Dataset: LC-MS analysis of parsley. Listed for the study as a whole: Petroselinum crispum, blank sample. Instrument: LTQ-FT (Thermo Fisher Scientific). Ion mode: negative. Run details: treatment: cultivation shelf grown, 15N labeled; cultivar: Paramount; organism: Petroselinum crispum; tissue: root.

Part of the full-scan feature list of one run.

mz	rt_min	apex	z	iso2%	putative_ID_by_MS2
583.224	59.50	1.2e5	1	2
785.279	59.93	8.2e4	1	7
801.275	60.19	7.8e4	1	6
435.215	60.31	1.5e5	1	2
583.224	60.31	9.8e4	1	-
639.263	60.39	8.5e4	1	4
569.245	60.47	1.3e5	1	4
1033.306	60.69	1.1e5	1	10
801.274	61.03	7.3e4	1	5
729.281	61.58	1.5e5	1	6
639.250	61.66	3.3e5	1	4
453.239	61.66	2.6e5	1	2
801.275	62.03	3.7e5	1	6
567.229	62.22	1.5e7	1	3	C27H29F2N8O4-
1135.467	62.22	1.1e7	1	23
1134.473	62.22	1.7e6	-	-
566.233	62.22	1.2e6	-	-
309.068	62.22	5.1e5	1	4
1135.973	62.22	3.3e5	1	7
1419.096	62.22	1.6e5	2	-
1133.478	62.22	1.2e5	-	-
1134.974	62.22	8.2e4	-	-
785.282	62.38	1.4e5	1	7
785.279	63.16	2.7e5	1	6
509.211	63.25	1.4e5	1	4
727.261	63.54	8.4e4	1	8
567.229	63.76	1.9e5	1	3
785.279	64.40	1.5e5	1	6
727.261	64.57	7.2e4	1	6
379.171	64.69	9.2e4	1	4
759.350	64.69	8.5e4	1	8
1001.493	64.77	2.0e6	1	13
955.488	64.77	8.8e5	1	12
1335.673	64.77	9.1e4	1	33
955.992	64.77	7.2e4	1	-
569.245	65.15	8.0e4	1	3
597.240	65.23	9.1e4	1	4
753.307	66.14	4.3e5	1	6
859.281	66.22	1.1e5	1	13
635.291	67.47	1.1e6	1	4
